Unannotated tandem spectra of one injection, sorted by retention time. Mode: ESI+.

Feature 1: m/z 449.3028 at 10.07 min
79.056 [0.091]
95.086 [0.165]
97.102 [0.109]
98.986 [0.245]
105.070 [0.068]
112.954 [0.089]
121.104 [0.066]
127.013 [0.217]
144.081 [0.056]
151.082 [0.089]
155.009 [0.845]
165.090 [0.161]
168.039 [0.058]
173.018 [0.093]
183.042 [1.000]
201.023 [0.068]
201.052 [0.297]
213.946 [0.066]
296.173 [0.060]
301.228 [0.062]
305.284 [0.128]
323.291 [0.066]
384.717 [0.076]
389.270 [0.076]
411.358 [0.093]
428.346 [0.066]
429.362 [0.060]
447.273 [0.082]

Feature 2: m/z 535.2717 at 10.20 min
142.026 [0.207]
143.028 [0.014]
389.357 [0.012]
390.174 [0.017]
397.364 [0.021]
404.205 [0.018]
423.302 [0.012]
432.231 [0.018]
433.237 [0.048]
447.216 [0.028]
447.265 [0.045]
448.258 [0.045]
449.273 [0.017]
457.083 [0.013]
461.230 [0.021]
462.239 [0.021]
463.287 [0.018]
476.254 [0.095]
477.247 [0.016]
478.232 [0.022]
489.263 [0.013]
492.260 [0.018]
493.266 [0.018]
506.233 [0.016]
507.271 [0.015]
508.280 [0.020]
533.379 [0.019]
535.270 [1.000]

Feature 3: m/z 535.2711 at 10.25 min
142.027 [0.101]
165.094 [0.011]
321.101 [0.011]
397.363 [0.032]
398.385 [0.012]
404.204 [0.015]
418.214 [0.026]
419.221 [0.024]
433.232 [0.020]
434.239 [0.022]
447.217 [0.050]
448.215 [0.016]
448.259 [0.043]
461.237 [0.037]
463.288 [0.030]
476.253 [0.086]
477.255 [0.039]
492.253 [0.016]
506.225 [0.016]
507.279 [0.045]
515.244 [0.011]
518.347 [0.011]
520.256 [0.027]
521.242 [0.013]
532.371 [0.009]
533.255 [0.031]
533.377 [0.021]
535.270 [1.000]

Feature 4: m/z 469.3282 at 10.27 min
119.087 [0.076]
139.114 [0.069]
147.123 [0.114]
148.084 [0.082]
162.137 [0.061]
173.131 [0.065]
187.036 [0.839]
188.040 [0.069]
197.185 [0.061]
201.170 [0.076]
203.183 [0.169]
208.936 [0.082]
217.192 [0.084]
227.190 [0.092]
229.195 [0.106]
247.208 [0.096]
305.280 [0.063]
366.045 [0.071]
391.340 [0.067]
409.346 [0.278]
410.349 [0.102]
427.354 [0.457]
428.357 [0.355]
449.301 [0.061]
462.257 [0.063]
466.336 [0.071]
467.354 [0.351]
469.324 [1.000]

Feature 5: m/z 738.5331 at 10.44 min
119.087 [0.044]
126.023 [0.618]
133.102 [0.042]
155.089 [0.049]
159.119 [0.093]
173.130 [0.039]
184.068 [0.112]
191.145 [0.038]
208.064 [0.070]
212.152 [0.053]
225.163 [0.052]
227.176 [0.039]
229.164 [0.049]
241.194 [0.039]
306.278 [0.066]
319.243 [0.047]
337.250 [0.228]
338.255 [0.041]
355.256 [0.113]
356.265 [0.043]
462.268 [0.582]
463.269 [0.146]
480.278 [1.000]
481.282 [0.331]
482.284 [0.049]
498.288 [0.448]
499.293 [0.169]
735.571 [0.072]

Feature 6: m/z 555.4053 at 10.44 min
95.084 [0.083]
137.059 [0.459]
145.049 [0.393]
149.131 [0.106]
161.134 [0.265]
177.165 [0.196]
189.160 [0.219]
191.178 [0.123]
193.157 [0.121]
201.162 [0.121]
215.179 [0.182]
217.194 [0.131]
225.037 [0.096]
283.246 [0.090]
297.078 [0.090]
299.061 [0.194]
301.254 [0.119]
371.094 [0.155]
389.338 [0.386]
390.345 [0.215]
393.356 [0.313]
411.363 [1.000]
412.368 [0.328]
413.376 [0.138]
424.749 [0.081]
535.423 [0.079]
536.416 [0.092]
555.407 [0.104]

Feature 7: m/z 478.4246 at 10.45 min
125.096 [0.021]
137.059 [0.966]
138.064 [0.140]
139.063 [0.029]
155.009 [0.030]
163.068 [0.021]
208.007 [0.023]
288.243 [0.027]
377.870 [0.029]
413.336 [0.021]
417.290 [0.022]
417.372 [1.000]
418.375 [0.137]
419.331 [0.021]
419.377 [0.035]
436.350 [0.024]
476.373 [0.032]
476.453 [0.027]
478.429 [0.066]

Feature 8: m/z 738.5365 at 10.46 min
86.096 [0.046]
126.023 [0.407]
127.023 [0.085]
131.084 [0.056]
159.116 [0.056]
163.059 [0.041]
184.072 [0.248]
185.136 [0.050]
208.064 [0.047]
213.160 [0.049]
227.175 [0.047]
229.158 [0.060]
241.200 [0.057]
306.288 [0.050]
319.240 [0.213]
337.253 [0.214]
338.264 [0.050]
355.262 [0.268]
356.265 [0.065]
381.300 [0.088]
462.270 [0.385]
463.274 [0.103]
480.275 [1.000]
481.279 [0.313]
498.287 [0.489]
499.289 [0.119]
500.288 [0.059]
735.478 [0.057]

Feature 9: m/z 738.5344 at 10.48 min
126.022 [0.135]
137.061 [0.022]
161.132 [0.026]
177.128 [0.036]
184.074 [0.117]
189.126 [0.024]
199.144 [0.045]
208.066 [0.020]
213.166 [0.025]
319.245 [0.030]
320.245 [0.035]
337.250 [0.112]
355.267 [0.052]
356.176 [0.022]
379.172 [0.020]
381.298 [1.000]
382.298 [0.167]
462.266 [0.197]
463.273 [0.044]
480.278 [0.415]
481.283 [0.125]
482.276 [0.041]
498.292 [0.130]
499.301 [0.040]
734.579 [0.022]
735.488 [0.027]
735.567 [0.036]

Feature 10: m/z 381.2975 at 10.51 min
112.987 [0.068]
140.985 [0.055]
142.999 [0.150]
145.018 [0.066]
161.009 [0.061]
167.005 [0.062]
167.033 [0.059]
170.994 [0.079]
174.993 [0.065]
179.110 [0.090]
185.009 [0.140]
189.008 [0.115]
199.002 [0.088]
199.028 [0.076]
205.015 [0.083]
335.143 [0.069]
337.176 [0.083]
338.341 [0.059]
339.179 [0.330]
341.183 [0.098]
357.193 [0.748]
358.206 [0.088]
359.184 [0.097]
361.180 [0.056]
363.296 [0.056]
379.276 [0.062]
379.311 [0.227]
381.295 [1.000]

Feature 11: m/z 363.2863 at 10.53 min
127.090 [0.050]
149.133 [0.040]
149.936 [0.028]
167.143 [0.028]
209.078 [0.030]
238.079 [0.043]
248.097 [0.028]
251.083 [0.060]
265.089 [0.029]
319.182 [0.020]
321.168 [0.020]
321.219 [0.026]
336.257 [0.026]
339.227 [0.071]
339.706 [0.047]
344.300 [0.015]
361.236 [0.035]
361.314 [0.063]
363.285 [1.000]

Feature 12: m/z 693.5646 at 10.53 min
109.097 [0.010]
133.086 [0.010]
141.106 [0.010]
147.132 [0.011]
230.127 [0.010]
245.157 [0.011]
286.144 [0.011]
312.301 [0.011]
349.204 [0.016]
353.266 [0.058]
353.301 [0.017]
355.263 [0.011]
363.285 [0.036]
365.303 [0.011]
378.212 [0.014]
402.993 [0.017]
437.319 [0.016]
551.500 [0.013]
558.401 [0.010]
649.481 [0.010]
675.579 [0.013]
690.449 [0.017]
690.523 [0.026]
691.375 [0.014]
691.444 [0.018]
691.509 [0.026]
691.554 [0.039]
693.563 [1.000]

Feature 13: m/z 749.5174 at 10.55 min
168.017 [0.069]
176.063 [0.084]
184.073 [0.126]
185.057 [0.074]
187.107 [0.069]
189.126 [0.069]
248.239 [0.079]
264.264 [0.082]
267.269 [0.097]
279.090 [0.072]
284.178 [0.097]
290.069 [0.069]
305.244 [0.116]
310.685 [0.099]
338.245 [0.099]
366.101 [0.069]
368.276 [0.079]
385.274 [0.089]
391.282 [0.087]
407.346 [0.087]
435.276 [0.302]
443.811 [0.092]
485.171 [0.074]
489.367 [0.072]
503.322 [0.074]
746.422 [0.129]
747.555 [0.163]
749.515 [1.000]

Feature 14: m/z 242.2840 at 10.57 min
113.095 [0.067]
126.080 [0.119]
130.982 [0.078]
159.944 [0.107]
198.125 [0.207]
205.900 [0.048]
205.954 [0.152]
242.282 [1.000]

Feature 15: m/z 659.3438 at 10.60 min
95.088 [0.177]
101.885 [0.126]
122.065 [0.109]
134.962 [0.119]
138.057 [0.225]
186.076 [0.290]
204.086 [0.126]
218.980 [0.116]
231.974 [0.130]
264.271 [0.167]
273.123 [0.143]
279.000 [0.239]
282.277 [0.130]
297.011 [0.150]
300.290 [0.126]
302.015 [0.130]
305.028 [0.150]
309.187 [0.116]
317.013 [0.119]
321.007 [0.157]
336.162 [0.109]
355.274 [0.126]
366.138 [0.457]
367.137 [0.174]
404.220 [0.218]
621.877 [0.116]
644.412 [0.116]
659.344 [1.000]

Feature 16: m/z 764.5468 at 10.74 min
99.075 [0.039]
104.107 [0.050]
126.023 [0.424]
148.004 [0.046]
173.134 [0.044]
177.123 [0.054]
184.073 [1.000]
185.073 [0.129]
197.140 [0.040]
199.148 [0.062]
213.162 [0.066]
225.161 [0.058]
280.266 [0.053]
319.239 [0.087]
337.252 [0.226]
355.271 [0.070]
405.228 [0.053]
429.300 [0.048]
462.259 [0.141]
463.269 [0.092]
480.277 [0.667]
481.282 [0.103]
498.291 [0.195]
499.294 [0.057]
760.592 [0.088]
761.592 [0.176]
762.587 [0.071]
764.539 [0.053]

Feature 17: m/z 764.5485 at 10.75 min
81.072 [0.050]
123.116 [0.070]
124.996 [0.050]
126.022 [0.496]
137.094 [0.054]
159.115 [0.051]
169.102 [0.045]
175.147 [0.046]
184.072 [1.000]
185.078 [0.161]
239.181 [0.062]
247.032 [0.045]
290.153 [0.051]
300.129 [0.049]
337.257 [0.145]
355.261 [0.066]
356.267 [0.132]
457.212 [0.052]
462.265 [0.190]
463.265 [0.075]
480.275 [0.535]
481.282 [0.341]
492.846 [0.047]
498.294 [0.083]
760.583 [0.181]
761.450 [0.064]
761.593 [0.219]
762.596 [0.055]

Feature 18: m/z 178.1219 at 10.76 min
105.068 [0.078]
119.049 [0.215]
135.929 [0.062]
150.070 [0.083]
159.109 [0.062]
169.992 [0.091]
178.125 [1.000]

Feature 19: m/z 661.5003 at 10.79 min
119.090 [0.024]
122.107 [0.019]
155.010 [0.019]
168.108 [0.016]
184.146 [0.017]
223.167 [0.024]
250.144 [0.018]
255.074 [0.017]
279.235 [0.024]
282.285 [0.019]
297.229 [0.017]
298.251 [0.025]
299.255 [0.020]
309.168 [0.026]
337.181 [0.022]
337.235 [0.762]
338.234 [0.118]
347.257 [0.167]
348.252 [0.030]
355.262 [0.039]
421.201 [0.017]
431.311 [0.035]
499.230 [0.017]
524.501 [0.030]
658.475 [0.022]
659.482 [0.024]
659.582 [0.019]
661.505 [1.000]

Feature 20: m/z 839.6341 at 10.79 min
409.331 [0.029]
410.336 [0.042]
431.314 [1.000]
432.315 [0.256]
433.319 [0.052]
839.635 [0.118]

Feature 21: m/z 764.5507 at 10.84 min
109.100 [0.063]
125.001 [0.069]
126.022 [0.329]
127.023 [0.054]
148.003 [0.062]
161.134 [0.090]
184.074 [1.000]
185.076 [0.215]
185.135 [0.060]
213.162 [0.060]
255.209 [0.055]
309.256 [0.052]
319.244 [0.066]
337.257 [0.160]
355.262 [0.188]
357.286 [0.053]
385.237 [0.089]
462.269 [0.241]
463.283 [0.052]
480.276 [0.748]
481.277 [0.153]
482.271 [0.088]
498.287 [0.297]
760.531 [0.052]
760.583 [0.156]
761.530 [0.063]
761.592 [0.158]
762.611 [0.151]

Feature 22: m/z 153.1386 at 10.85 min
117.956 [0.062]
125.108 [0.078]
133.929 [0.065]
135.056 [0.096]
153.137 [1.000]

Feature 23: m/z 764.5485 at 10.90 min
125.000 [0.064]
126.022 [0.182]
159.115 [0.169]
163.149 [0.088]
184.073 [1.000]
185.080 [0.082]
197.138 [0.053]
211.141 [0.053]
217.160 [0.054]
227.175 [0.076]
263.201 [0.049]
337.256 [0.216]
355.263 [0.099]
357.278 [0.070]
401.209 [0.096]
462.272 [0.294]
464.272 [0.070]
480.276 [0.904]
481.284 [0.122]
498.291 [0.387]
499.295 [0.122]
674.459 [0.051]
760.591 [0.146]
761.501 [0.055]
761.588 [0.378]
762.581 [0.087]
762.624 [0.053]
764.554 [0.100]

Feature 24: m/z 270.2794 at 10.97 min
111.078 [0.063]
145.102 [0.114]
157.101 [0.066]
211.105 [0.051]
228.230 [0.080]
243.048 [0.046]
251.197 [0.117]
253.109 [0.091]
270.282 [1.000]

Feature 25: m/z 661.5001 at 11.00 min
92.057 [0.021]
172.067 [0.021]
184.077 [0.074]
213.134 [0.024]
222.190 [0.034]
227.158 [0.033]
301.215 [0.024]
312.284 [0.035]
341.281 [0.023]
363.242 [0.036]
422.277 [0.023]
444.376 [0.033]
448.316 [0.027]
481.798 [0.026]
506.478 [0.035]
522.476 [0.041]
523.450 [0.027]
523.497 [0.044]
524.496 [0.131]
565.395 [0.020]
622.513 [0.024]
640.509 [0.027]
641.474 [0.021]
641.525 [0.036]
658.378 [0.025]
659.490 [0.052]
659.538 [0.035]
661.500 [1.000]

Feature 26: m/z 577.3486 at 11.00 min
121.105 [0.048]
123.076 [0.048]
127.040 [0.051]
132.104 [0.073]
135.082 [0.053]
139.147 [0.053]
173.131 [0.055]
177.126 [0.051]
181.079 [0.063]
199.149 [0.051]
212.201 [0.051]
215.182 [0.046]
217.161 [0.043]
244.125 [0.051]
255.205 [0.046]
257.081 [0.046]
395.367 [0.154]
402.356 [0.079]
420.350 [0.044]
434.667 [0.048]
511.464 [0.051]
541.362 [0.067]
556.471 [0.103]
557.459 [0.075]
575.343 [0.060]
575.390 [0.063]
575.469 [0.079]
577.356 [1.000]

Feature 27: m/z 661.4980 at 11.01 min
186.121 [0.022]
212.153 [0.015]
251.042 [0.015]
279.239 [0.027]
281.250 [0.023]
294.277 [0.033]
311.760 [0.019]
326.294 [0.018]
333.174 [0.016]
337.234 [0.040]
340.164 [0.027]
341.260 [0.016]
363.249 [0.018]
455.205 [0.016]
488.489 [0.021]
492.501 [0.016]
506.439 [0.024]
522.506 [0.044]
523.487 [0.042]
524.504 [0.371]
525.506 [0.066]
622.479 [0.018]
631.450 [0.019]
642.525 [0.016]
643.607 [0.016]
659.475 [0.050]
659.552 [0.034]
661.500 [1.000]

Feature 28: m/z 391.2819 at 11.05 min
113.129 [0.054]
131.084 [0.074]
144.079 [0.042]
149.023 [0.044]
163.108 [0.062]
186.143 [0.064]
196.978 [0.042]
227.146 [0.052]
233.104 [0.060]
280.303 [0.034]
336.173 [0.044]
337.253 [0.042]
339.164 [0.030]
356.114 [0.034]
370.273 [0.038]
373.266 [0.052]
374.826 [0.052]
389.134 [0.022]
389.258 [0.177]
391.280 [1.000]

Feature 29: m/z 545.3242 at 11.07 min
116.073 [0.031]
122.062 [0.018]
123.041 [0.016]
137.060 [0.073]
146.062 [0.018]
165.090 [0.069]
166.093 [0.021]
173.090 [0.017]
184.074 [0.018]
218.054 [0.015]
254.131 [0.017]
257.279 [0.019]
262.190 [0.016]
313.115 [0.021]
315.240 [0.019]
417.369 [0.112]
418.373 [0.031]
420.830 [0.016]
465.755 [0.015]
526.512 [0.016]
527.487 [0.022]
530.314 [0.016]
542.250 [0.017]
542.385 [0.043]
543.364 [0.016]
543.396 [0.023]
543.742 [0.017]
545.324 [1.000]

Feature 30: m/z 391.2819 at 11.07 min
95.082 [0.054]
99.082 [0.064]
144.093 [0.046]
149.022 [0.138]
150.999 [0.049]
161.130 [0.056]
170.998 [0.049]
179.042 [0.079]
194.965 [0.066]
197.060 [0.043]
219.218 [0.069]
227.018 [0.072]
261.189 [0.066]
281.340 [0.069]
320.034 [0.074]
327.186 [0.074]
344.305 [0.041]
353.284 [0.054]
372.329 [0.043]
375.446 [0.046]
385.345 [0.084]
389.198 [0.061]
389.245 [0.051]
391.278 [1.000]

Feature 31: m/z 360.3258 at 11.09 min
105.071 [0.484]
106.908 [0.027]
122.096 [0.391]
149.027 [0.050]
178.966 [0.054]
238.987 [0.044]
240.978 [0.046]
244.996 [0.044]
246.989 [0.052]
247.130 [0.056]
255.170 [0.046]
257.268 [0.054]
258.271 [0.064]
358.255 [0.044]
358.287 [0.035]
360.322 [1.000]

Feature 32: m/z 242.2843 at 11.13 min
125.074 [0.068]
138.099 [0.120]
158.984 [0.075]
184.072 [0.071]
195.146 [0.086]
230.985 [0.135]
233.098 [0.109]
235.882 [0.090]
242.284 [1.000]

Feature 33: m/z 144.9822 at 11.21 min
121.967 [1.000]
123.967 [0.079]
133.963 [0.106]
144.980 [0.917]

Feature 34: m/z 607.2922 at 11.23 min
87.044 [0.021]
136.056 [0.019]
177.057 [0.032]
182.131 [0.024]
184.071 [0.035]
282.156 [0.021]
367.311 [0.023]
431.182 [0.019]
433.230 [0.032]
434.246 [0.024]
445.202 [0.041]
446.210 [0.079]
447.218 [0.033]
460.224 [0.065]
461.231 [0.065]
462.230 [0.023]
474.236 [0.026]
491.234 [0.019]
505.256 [0.021]
519.243 [0.023]
533.267 [0.026]
547.268 [0.178]
548.266 [0.065]
549.290 [0.025]
594.346 [0.019]
604.475 [0.023]
605.410 [0.037]
607.290 [1.000]

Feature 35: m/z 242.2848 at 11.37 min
86.105 [0.118]
95.088 [0.069]
98.060 [0.085]
242.286 [1.000]

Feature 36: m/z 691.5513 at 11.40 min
119.086 [0.030]
147.116 [0.033]
149.132 [0.042]
159.116 [0.063]
161.132 [0.049]
213.164 [0.036]
227.179 [0.042]
265.250 [0.050]
283.265 [0.113]
284.269 [0.044]
299.257 [0.054]
309.254 [0.045]
319.241 [0.046]
337.253 [0.149]
338.257 [0.036]
343.264 [0.060]
345.279 [0.031]
355.263 [0.729]
356.268 [0.106]
373.274 [1.000]
374.275 [0.158]
375.283 [0.043]
391.285 [0.287]
392.284 [0.053]
655.534 [0.058]
688.506 [0.033]
689.547 [0.038]
691.550 [0.225]

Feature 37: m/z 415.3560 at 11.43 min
85.102 [0.031]
122.107 [0.038]
133.101 [0.047]
143.080 [0.033]
145.102 [0.065]
151.149 [0.060]
155.087 [0.047]
157.104 [0.038]
159.122 [0.044]
160.121 [0.038]
175.119 [0.039]
176.029 [0.044]
178.126 [0.036]
184.074 [0.040]
191.149 [0.035]
197.108 [0.031]
209.113 [0.031]
231.214 [0.034]
233.221 [0.033]
239.122 [0.048]
253.194 [0.052]
271.211 [0.047]
323.275 [0.038]
343.994 [0.033]
413.263 [0.036]
413.291 [0.034]
413.339 [0.055]
415.357 [1.000]

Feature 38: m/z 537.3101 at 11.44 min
93.069 [0.076]
107.047 [0.053]
142.026 [0.154]
201.992 [0.042]
212.068 [0.042]
217.112 [0.042]
242.125 [0.058]
256.270 [0.047]
267.254 [0.044]
270.990 [0.041]
282.281 [0.094]
312.199 [0.041]
347.328 [0.064]
361.153 [0.041]
390.828 [0.050]
408.242 [0.041]
489.152 [0.052]
489.754 [0.044]
490.253 [0.077]
506.235 [0.055]
507.258 [0.039]
508.383 [0.046]
514.865 [0.076]
520.351 [0.071]
534.529 [0.047]
535.293 [0.050]
535.365 [0.044]
537.310 [1.000]

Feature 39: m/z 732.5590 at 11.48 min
125.000 [0.074]
151.081 [0.028]
157.123 [0.030]
175.152 [0.039]
184.073 [1.000]
250.249 [0.029]
255.248 [0.028]
263.263 [0.049]
276.202 [0.027]
277.178 [0.033]
280.261 [0.066]
298.275 [0.046]
308.292 [0.028]
316.290 [0.030]
421.296 [0.029]
534.495 [0.070]
535.483 [0.044]
552.502 [0.190]
553.506 [0.046]
570.505 [0.279]
571.486 [0.039]
572.511 [0.036]
689.483 [0.030]
729.518 [0.056]
730.098 [0.029]
730.518 [0.039]
730.574 [0.047]
732.552 [0.277]

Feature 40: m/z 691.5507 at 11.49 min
131.085 [0.023]
145.099 [0.027]
147.115 [0.040]
159.116 [0.052]
161.132 [0.023]
185.133 [0.033]
199.147 [0.053]
200.152 [0.025]
211.147 [0.023]
213.165 [0.033]
227.145 [0.024]
245.156 [0.049]
247.166 [0.030]
259.170 [0.028]
273.182 [0.021]
283.266 [0.032]
337.255 [0.043]
355.263 [1.000]
356.267 [0.218]
357.267 [0.038]
371.260 [0.022]
373.273 [0.091]
374.277 [0.024]
389.264 [0.029]
637.518 [0.196]
638.516 [0.069]
655.533 [0.083]
656.527 [0.023]

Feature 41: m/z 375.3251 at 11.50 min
122.093 [0.040]
123.043 [0.874]
124.046 [0.037]
137.059 [0.047]
139.989 [0.040]
151.073 [0.031]
160.048 [0.050]
165.093 [0.034]
175.144 [0.018]
208.139 [0.037]
222.149 [0.042]
228.842 [0.044]
247.168 [0.037]
249.188 [0.061]
277.226 [0.050]
278.207 [0.034]
291.227 [0.031]
320.731 [0.065]
337.243 [0.031]
341.313 [0.034]
355.265 [0.110]
356.275 [0.031]
373.270 [0.037]
375.324 [1.000]

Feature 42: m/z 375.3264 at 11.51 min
81.068 [0.045]
83.082 [0.073]
97.100 [0.021]
111.045 [0.040]
111.077 [0.040]
111.117 [0.034]
123.044 [1.000]
124.051 [0.119]
137.058 [0.085]
147.082 [0.025]
163.114 [0.028]
176.109 [0.032]
176.968 [0.033]
219.098 [0.044]
221.149 [0.025]
235.168 [0.025]
235.238 [0.034]
254.245 [0.021]
274.893 [0.054]
337.118 [0.048]
343.099 [0.022]
356.294 [0.033]
373.214 [0.037]
373.251 [0.029]
375.328 [0.646]

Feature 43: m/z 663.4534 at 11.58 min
184.074 [0.067]
203.121 [0.079]
206.080 [0.096]
251.051 [0.112]
307.108 [0.096]
327.077 [0.135]
328.081 [0.122]
362.251 [0.064]
383.139 [0.382]
385.271 [0.110]
439.206 [0.444]
440.202 [0.142]
495.263 [0.571]
496.269 [0.167]
496.873 [0.067]
520.518 [0.064]
521.497 [0.092]
523.477 [0.152]
551.254 [0.088]
551.330 [1.000]
552.331 [0.298]
607.377 [0.292]
608.398 [0.112]
659.462 [0.141]
660.483 [0.071]
660.538 [0.077]
661.477 [0.150]
663.448 [0.597]

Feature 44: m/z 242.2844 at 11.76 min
97.067 [0.080]
98.107 [0.073]
110.106 [0.108]
128.066 [0.051]
242.281 [1.000]

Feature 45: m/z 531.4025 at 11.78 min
80.946 [0.016]
145.025 [0.015]
152.074 [0.013]
161.060 [0.013]
161.985 [0.017]
166.061 [0.013]
177.054 [0.072]
178.058 [0.040]
189.158 [0.017]
204.100 [0.019]
218.161 [0.016]
248.110 [0.019]
251.137 [0.014]
257.152 [0.014]
264.053 [0.014]
264.960 [0.015]
266.032 [0.015]
300.277 [0.014]
306.960 [0.019]
345.077 [0.017]
345.161 [0.016]
461.314 [0.020]
512.841 [0.017]
528.455 [0.019]
528.536 [0.015]
529.404 [0.029]
529.884 [0.015]
531.399 [1.000]

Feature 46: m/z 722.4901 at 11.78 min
184.075 [0.070]
185.083 [0.025]
327.078 [0.045]
363.172 [0.023]
383.144 [0.124]
439.204 [0.205]
440.205 [0.028]
495.219 [0.030]
495.269 [0.304]
496.270 [0.095]
551.329 [0.234]
552.338 [0.048]
578.523 [0.053]
607.391 [0.245]
608.401 [0.129]
609.392 [0.028]
663.453 [0.608]
664.456 [0.276]
665.463 [0.049]
678.556 [0.027]
685.435 [1.000]
686.436 [0.253]
687.441 [0.024]
719.561 [0.037]
719.601 [0.048]
720.528 [0.039]
720.568 [0.033]

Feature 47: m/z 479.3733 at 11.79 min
85.100 [0.192]
89.059 [0.211]
113.129 [0.124]
125.061 [0.220]
141.165 [0.259]
151.077 [0.143]
153.055 [0.994]
155.066 [0.130]
163.076 [0.114]
165.093 [0.234]
177.092 [0.277]
201.131 [0.116]
251.169 [0.118]
261.187 [0.130]
265.183 [0.126]
279.190 [0.122]
293.209 [0.178]
307.225 [0.182]
321.239 [0.205]
363.261 [0.104]
391.320 [0.298]
392.329 [0.112]
419.355 [0.491]
420.354 [0.124]
461.330 [0.143]
461.367 [0.159]
463.358 [0.108]
479.376 [1.000]

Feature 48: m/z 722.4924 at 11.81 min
184.074 [0.192]
251.049 [0.045]
307.107 [0.020]
327.078 [0.112]
383.141 [0.111]
384.147 [0.020]
439.203 [0.290]
440.208 [0.090]
495.266 [0.443]
496.267 [0.103]
497.272 [0.029]
551.327 [0.324]
552.333 [0.107]
607.391 [0.358]
608.391 [0.106]
609.399 [0.028]
663.456 [0.625]
664.458 [0.346]
665.461 [0.059]
685.436 [1.000]
686.440 [0.346]
719.541 [0.036]
720.541 [0.032]

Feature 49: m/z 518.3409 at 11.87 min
107.088 [0.046]
125.067 [0.062]
155.034 [0.048]
177.048 [0.054]
193.050 [0.042]
209.150 [0.042]
225.002 [0.045]
235.053 [0.459]
236.053 [0.076]
236.130 [0.078]
291.116 [0.325]
292.114 [0.099]
347.175 [1.000]
348.179 [0.212]
376.342 [0.046]
395.822 [0.044]
403.237 [0.355]
404.246 [0.131]
418.253 [0.049]
459.163 [0.055]
459.302 [0.868]
460.312 [0.118]
461.309 [0.060]
481.287 [0.319]
482.284 [0.067]
515.374 [0.139]
516.364 [0.115]
516.472 [0.093]

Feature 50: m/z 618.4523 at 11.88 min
135.075 [0.074]
150.021 [0.069]
160.080 [0.069]
161.135 [0.075]
171.123 [0.117]
173.131 [0.099]
175.114 [0.088]
176.071 [0.188]
189.136 [0.066]
191.108 [0.098]
201.071 [0.061]
202.086 [0.085]
266.171 [0.072]
293.110 [0.062]
295.224 [0.069]
335.257 [0.083]
339.289 [0.117]
347.259 [0.133]
348.254 [0.072]
475.984 [0.070]
571.407 [0.066]
590.462 [0.266]
597.496 [0.077]
604.468 [0.136]
605.473 [0.098]
615.495 [0.300]
616.500 [0.279]
618.456 [1.000]

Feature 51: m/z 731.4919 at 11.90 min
125.000 [0.041]
166.065 [0.037]
184.072 [0.609]
185.074 [0.060]
264.268 [0.146]
265.276 [0.053]
282.277 [0.202]
300.285 [0.062]
383.142 [0.038]
485.367 [0.051]
495.265 [0.067]
536.503 [0.061]
551.320 [0.060]
552.335 [0.040]
554.517 [0.447]
555.522 [0.115]
572.527 [0.614]
573.530 [0.169]
574.536 [0.055]
664.450 [0.057]
686.439 [0.603]
687.439 [1.000]
688.447 [0.258]
689.446 [0.065]
690.461 [0.043]
710.552 [0.038]
729.502 [0.043]
731.491 [0.343]

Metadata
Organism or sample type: Mus musculus
Mass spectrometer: maXis
Preparation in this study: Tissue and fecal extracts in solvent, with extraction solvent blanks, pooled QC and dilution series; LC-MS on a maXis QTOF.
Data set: CalTech murine model autism study
Tags: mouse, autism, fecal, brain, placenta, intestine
